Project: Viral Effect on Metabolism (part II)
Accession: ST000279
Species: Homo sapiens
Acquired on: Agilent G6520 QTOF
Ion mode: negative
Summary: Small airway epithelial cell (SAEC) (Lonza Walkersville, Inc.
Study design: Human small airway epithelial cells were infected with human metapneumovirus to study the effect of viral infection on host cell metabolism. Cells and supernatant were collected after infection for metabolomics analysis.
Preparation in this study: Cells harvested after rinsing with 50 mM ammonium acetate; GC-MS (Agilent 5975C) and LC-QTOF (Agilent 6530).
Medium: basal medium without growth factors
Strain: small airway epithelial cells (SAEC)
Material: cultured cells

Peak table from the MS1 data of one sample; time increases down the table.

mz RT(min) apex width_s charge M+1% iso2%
534.291 3.97 1.0e3 17 - - -
531.271 3.99 1.7e3 15 1 38 -
239.122 4.01 2.0e3 14 - - -
215.166 4.01 1.1e3 11 - - -
70.067 4.02 1.7e3 42 - - -
214.050 4.02 1.6e3 24 - - -
248.051 4.02 1.3e3 8 - - -
357.183 4.04 2.5e3 12 - - -
447.137 4.04 1.3e3 16 - - -
270.151 4.04 1.0e3 11 - - -
273.106 4.06 1.6e3 11 - - -
362.107 4.06 1.0e3 7 - - -
420.136 4.07 1.4e3 10 - - -
372.112 4.09 1.2e3 7 - - -
325.028 4.11 1.5e3 7 - - -
420.141 4.11 1.4e3 8 - - -
413.121 4.12 2.1e3 28 - - -
315.253 4.12 2.0e3 65 - - -
132.996 4.12 1.3e3 34 - - -
365.109 4.12 1.2e3 21 - - -
173.957 4.14 1.0e3 37 - - -
372.108 4.16 1.5e3 6 - - -
395.215 4.16 1.0e3 13 - - -
117.008 4.17 1.2e3 11 - - -
290.037 4.19 3.1e3 34 - - -
311.217 4.19 1.4e3 8 - - -
255.025 4.19 1.1e3 25 - - -
286.047 4.19 1.0e3 6 - - -
327.997 4.21 1.2e3 14 - - -
419.239 4.21 1.0e3 10 - - -
214.048 4.22 1.6e3 14 - - -
312.019 4.22 1.4e3 44 - - -
315.107 4.24 1.5e3 31 - - -
130.993 4.24 1.2e3 23 - - -
220.065 4.26 2.2e3 61 - - -
325.020 4.26 2.1e3 10 - - -
276.050 4.26 1.6e3 38 - - -
275.056 4.26 1.3e3 7 - - -
347.124 4.27 1.2e3 6 - - -
192.068 4.27 1.1e3 30 - - -
287.100 4.27 1.1e3 24 - - -
327.164 4.27 1.1e3 10 - - -
332.118 4.27 1.0e3 11 - - -
202.053 4.29 2.8e3 78 - - -
345.090 4.29 2.0e3 84 - - -
277.052 4.29 1.3e3 25 - - -
400.115 4.29 1.2e3 12 - - -
327.157 4.29 1.1e3 16 - - -
205.053 4.31 2.3e3 130 - - -
269.133 4.31 2.2e3 5 - - -
311.141 4.31 1.7e3 8 - - -
455.239 4.31 1.0e3 18 - - -
355.150 4.32 2.0e3 34 - - -
330.078 4.32 2.0e3 39 - - -
441.335 4.32 1.6e3 12 1 40 -
258.158 4.32 1.4e3 15 - - -
397.155 4.32 1.3e3 21 - - -
250.022 4.34 2.6e3 36 - - -
262.073 4.34 2.2e3 51 - - -
394.191 4.34 2.1e3 38 - - -
180.995 4.34 1.6e3 17 - - -
293.177 4.34 1.6e3 13 - - -
275.054 4.34 1.5e3 24 - - -
439.318 4.34 1.5e3 12 - - -
172.038 4.34 1.5e3 48 - - -
373.171 4.34 1.4e3 14 - - -
195.044 4.34 1.1e3 26 - - -
354.853 4.34 1.0e3 88 - - -
388.129 4.36 2.2e3 8 - - -
362.104 4.36 1.6e3 29 - - -
115.072 4.37 1.9e3 14 - - -
410.185 4.37 1.8e3 30 1 38 -
237.090 4.37 1.7e3 25 - - -
316.063 4.37 1.6e3 9 - - -
316.104 4.37 1.2e3 8 - - -
706.994 4.37 1.1e3 122 - - -
420.135 4.39 1.7e3 24 - - -
331.088 4.39 1.3e3 12 - - -
361.098 4.39 1.1e3 17 - - -
317.094 4.39 1.1e3 6 - - -
212.067 4.41 2.6e3 39 - - -
88.041 4.41 2.2e3 28 - - -
257.138 4.41 1.1e3 21 - - -
272.108 4.42 2.4e3 38 - - -
424.205 4.42 1.1e3 17 - - -
291.102 4.44 2.5e3 55 - - -
326.125 4.44 1.6e3 14 - - -
197.155 4.44 1.1e3 18 - - -
311.217 4.44 1.1e3 10 - - -
344.158 4.46 2.6e3 43 - - -
125.013 4.46 1.4e3 9 - - -
329.231 4.46 1.4e3 10 - - -
173.957 4.46 1.2e3 59 - - -
263.103 4.46 1.2e3 14 - - -
458.189 4.47 2.3e3 39 - - -
357.150 4.47 2.1e3 12 - - -
222.037 4.47 1.5e3 38 - - -
416.265 4.47 1.1e3 49 - - -
307.010 4.47 1.1e3 28 - - -
427.320 4.49 3.0e3 12 1 39 -
